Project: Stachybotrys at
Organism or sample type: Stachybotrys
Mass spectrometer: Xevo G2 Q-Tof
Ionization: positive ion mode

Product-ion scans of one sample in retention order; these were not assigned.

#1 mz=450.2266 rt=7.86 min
LARGE (over 50%) | 450.2220
MEDIUM (10 to 50%) | 109.1007, 171.0207
SMALL (up to 10%) | 339.1923, 391.1244, 444.1529, 352.1059, 398.6919, 115.1096, 181.1017, 236.0598, 245.0380, 124.0807, 187.0458, 268.0958, 187.0716, 194.1099, 259.1652

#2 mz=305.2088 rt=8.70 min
LARGE (over 50%) | 305.2079
MEDIUM (10 to 50%) | 149.0224, 133.1007, 259.2167
SMALL (up to 10%) | 145.0985, 124.0719, 195.0951, 92.0501, 130.0630, 135.1163, 182.8384, 71.0842, 97.0644, 243.8619, 261.2275, 261.9304, 164.1542, 83.0860

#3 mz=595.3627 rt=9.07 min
LARGE (over 50%) | 317.2079, 301.1407
MEDIUM (10 to 50%) | 317.1146, 319.2191, 318.2134, 302.1485, 321.2368
SMALL (up to 10%) | 189.1629, 318.1137, 319.1175, 593.3386, 342.1798, 315.1612, 338.8484, 541.3229, 283.0821, 119.0825, 513.2670

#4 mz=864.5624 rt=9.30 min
LARGE (over 50%) | 864.5513
SMALL (up to 10%) | 847.4458, 135.1130, 862.4421, 813.7913, 597.8214, 734.6820, 97.0270, 662.5648, 680.2761, 842.4188, 645.4655, 525.2385, 526.6657, 537.3109, 577.5242, 601.5118, 691.7885

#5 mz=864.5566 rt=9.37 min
LARGE (over 50%) | 864.5512
SMALL (up to 10%) | 862.8573, 93.0739, 603.5347, 367.1651, 801.6772, 804.8859, 847.4575, 592.3090, 643.2907, 86.0975, 222.1374, 674.3010, 841.8945, 483.2644, 789.1561, 185.1235, 434.0021

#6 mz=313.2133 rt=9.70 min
LARGE (over 50%) | 313.2130
MEDIUM (10 to 50%) | 81.0682, 105.0706, 135.1176, 167.1428, 145.0641
SMALL (up to 10%) | 69.0684, 255.1455, 84.0558, 172.1529, 109.0650, 135.0797, 146.0906, 96.0872, 173.0996, 239.1646, 290.9468, 159.0783

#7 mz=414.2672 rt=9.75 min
LARGE (over 50%) | 414.2624
MEDIUM (10 to 50%) | 396.2533, 397.2543, 57.0703, 395.1795, 69.0701, 378.2390, 177.0160, 282.1935, 199.1095, 242.1232, 121.0645, 142.0766, 227.1028, 297.1860, 107.0844, 120.0875, 213.0927

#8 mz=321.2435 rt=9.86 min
LARGE (over 50%) | 321.2417
MEDIUM (10 to 50%) | 261.2137, 135.0789, 98.9844, 109.0503, 193.9026, 217.1931, 133.1033, 95.0855, 121.1022, 142.0782, 231.1808, 145.1006, 122.0607
SMALL (up to 10%) | 101.9302, 181.1188, 57.0711, 107.0865

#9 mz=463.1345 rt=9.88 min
LARGE (over 50%) | 225.0422, 223.0629, 299.0618
MEDIUM (10 to 50%) | 297.0820, 355.0696, 281.0509, 207.0321, 300.0628, 226.0430, 283.0305, 224.0643, 167.0552
SMALL (up to 10%) | 73.0469, 371.1000, 301.0592, 227.0414, 91.0568, 356.0704

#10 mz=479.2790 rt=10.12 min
LARGE (over 50%) | 479.2784
MEDIUM (10 to 50%) | 461.3192, 443.3107, 299.0593, 356.0715, 159.0789, 223.0608, 477.3166, 155.0693, 161.0957, 477.2539, 463.2793, 309.2244, 428.2797, 95.0820, 225.0417, 427.2928, 425.3067

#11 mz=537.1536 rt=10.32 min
LARGE (over 50%) | 371.1008, 355.0695, 223.0627, 285.0099, 225.0427, 299.0616
MEDIUM (10 to 50%) | 372.1012, 356.0700, 73.0463, 91.0571, 373.0974, 281.0513, 266.9996, 357.0671, 207.0318, 224.0635, 300.0622, 297.0820

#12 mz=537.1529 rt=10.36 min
LARGE (over 50%) | 371.1006, 355.0695, 223.0637, 299.0614, 225.0428
MEDIUM (10 to 50%) | 285.0100, 73.0465, 372.1014, 356.0714, 91.0569, 373.0980, 357.0688, 281.0508, 297.0839, 266.9997, 300.0618, 224.0635
SMALL (up to 10%) | 286.0104

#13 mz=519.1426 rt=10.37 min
LARGE (over 50%) | 149.0450, 299.0615, 167.0552
MEDIUM (10 to 50%) | 415.0338, 359.0276, 503.1118, 281.0498, 283.0327, 416.0392, 147.0643, 478.3007, 481.2990, 433.0472, 225.0440, 344.9752, 300.0630, 430.0950, 266.9975

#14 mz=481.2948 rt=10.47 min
LARGE (over 50%) | 481.2922
MEDIUM (10 to 50%) | 479.3449
SMALL (up to 10%) | 479.3138, 355.2264, 133.0998, 95.0850, 149.0445, 133.0662, 349.2447, 122.1061, 195.0910, 439.3122, 119.0841, 433.3069, 163.1093, 201.1008, 399.0175, 425.1844

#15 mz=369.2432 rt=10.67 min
LARGE (over 50%) | 369.2444
MEDIUM (10 to 50%) | 81.0707, 312.2237, 125.1322, 191.8879, 145.1046, 178.9832, 131.0816, 324.9175, 81.0348, 91.0560, 162.0915, 178.0970, 254.2411, 133.0287, 167.1153, 225.0375, 156.0925

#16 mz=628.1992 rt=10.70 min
LARGE (over 50%) | 371.1003, 223.0626
MEDIUM (10 to 50%) | 355.0688, 299.0629, 285.0095, 372.1003, 225.0428, 445.1186, 297.0814, 73.0461, 373.0988, 266.9986, 281.0510, 446.1193, 207.0312, 356.0693, 224.0653, 167.0566

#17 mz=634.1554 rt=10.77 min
LARGE (over 50%) | 634.1507
MEDIUM (10 to 50%) | 355.1928, 373.0980, 337.1807, 374.0964
SMALL (up to 10%) | 593.4180, 357.0657, 335.1645, 449.1149, 226.0488, 631.4058, 301.0647, 358.0699, 338.1797, 356.2005, 372.1075, 448.1220, 357.1924

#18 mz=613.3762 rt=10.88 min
LARGE (over 50%) | 613.3704
MEDIUM (10 to 50%) | 371.0991, 355.0690
SMALL (up to 10%) | 223.0626, 372.1008, 285.0104, 73.0463, 373.0989, 225.0410, 91.0561, 356.0690, 300.0638, 167.0560, 359.0256, 286.0092, 409.3059, 267.0004, 360.0285

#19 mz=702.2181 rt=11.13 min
LARGE (over 50%) | 371.1014, 223.0633, 355.0704, 445.1187
MEDIUM (10 to 50%) | 299.0626, 285.0099, 372.1020, 359.0290, 225.0434, 446.1194, 429.0875, 297.0829, 73.0466, 356.0707, 167.0553, 373.0979, 224.0640, 300.0627

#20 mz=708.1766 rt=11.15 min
LARGE (over 50%) | 708.1669
MEDIUM (10 to 50%) | 373.1008
SMALL (up to 10%) | 448.1187, 223.0650, 374.0991, 355.0690, 73.0453, 447.1145, 431.0879, 224.0627, 358.0713, 287.0080, 225.0618, 372.1038, 371.0995, 286.0144, 302.0568, 301.0642

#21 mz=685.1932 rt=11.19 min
LARGE (over 50%) | 355.0700, 371.1011, 223.0632, 445.1201, 429.0874, 359.0277, 285.0090
MEDIUM (10 to 50%) | 372.1011, 167.0551, 430.0886, 356.0713, 299.0614, 446.1226, 91.0567, 373.0994, 225.0438, 73.0462, 360.0271

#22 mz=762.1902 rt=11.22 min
LARGE (over 50%) | 355.0703, 505.0861, 579.1008
MEDIUM (10 to 50%) | 371.1019, 285.0083, 506.0840, 727.1400, 299.0609, 73.0459, 223.0637, 728.1467, 760.5860, 372.1056, 359.0259, 498.3799, 225.0455, 468.3158, 360.0293

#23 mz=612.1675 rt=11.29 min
LARGE (over 50%) | 299.0625, 355.0689, 225.0422, 297.0823, 223.0630
MEDIUM (10 to 50%) | 300.0632, 281.0512, 371.0994, 356.0695, 298.0819, 207.0323, 285.0091, 226.0420, 301.0605, 373.0821, 372.1017, 357.0679, 224.0644

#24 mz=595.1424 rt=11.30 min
LARGE (over 50%) | 299.0624, 355.0697
MEDIUM (10 to 50%) | 225.0423, 297.0824, 223.0633, 281.0519, 300.0606, 285.0093, 224.0632, 298.0822, 301.0593, 357.0678, 91.0562
SMALL (up to 10%) | 356.0707, 207.0326, 226.0416, 371.1031, 373.0802

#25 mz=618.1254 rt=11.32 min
LARGE (over 50%) | 618.1196
SMALL (up to 10%) | 225.0542, 301.0590, 227.0430, 615.5023, 357.0709, 147.1192, 300.0884, 223.0662, 535.2261, 224.0661, 358.0673, 451.3051, 297.0794, 226.0411, 329.2442, 553.2451, 149.1306

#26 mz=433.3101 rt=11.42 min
LARGE (over 50%) | 433.3058
SMALL (up to 10%) | 105.0677, 149.0276, 431.3640, 57.0696, 119.0850, 281.1352, 413.3407, 143.0898, 254.0766, 165.0624, 396.2421, 93.0718, 108.0868, 253.1289, 251.0700, 67.0541, 249.1371

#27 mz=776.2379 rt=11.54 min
LARGE (over 50%) | 371.1000, 355.0698
MEDIUM (10 to 50%) | 299.0620, 445.1184, 223.0638, 359.0282, 285.0103, 372.1009, 776.2325, 446.1180, 297.0802, 356.0711, 429.0863, 373.0983, 504.1068, 447.1160, 281.0497, 300.0613

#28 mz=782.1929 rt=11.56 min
LARGE (over 50%) | 782.1871
SMALL (up to 10%) | 374.0989, 357.0687, 780.2277, 373.0997, 779.2291, 301.0623, 447.1150, 448.1217, 223.0615, 225.0605, 356.0709, 300.0629, 372.1043, 779.5521, 286.0071, 505.1021, 430.0820

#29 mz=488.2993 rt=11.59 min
LARGE (over 50%) | 129.9873
MEDIUM (10 to 50%) | 182.9503, 449.2992, 85.9957, 381.2930, 449.2121
SMALL (up to 10%) | 449.3353, 411.3230, 137.0942, 157.0993, 62.9816, 81.0730, 486.3500, 341.3001, 454.3298, 429.3364, 471.3407, 450.2977

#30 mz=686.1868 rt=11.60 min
LARGE (over 50%) | 299.0618, 371.1005, 355.0700, 223.0629, 225.0430
MEDIUM (10 to 50%) | 297.0828, 686.1837, 300.0613, 372.1010, 429.0888, 281.0512, 356.0689, 298.0808, 373.0966, 224.0641, 285.0098, 267.0014, 357.0678
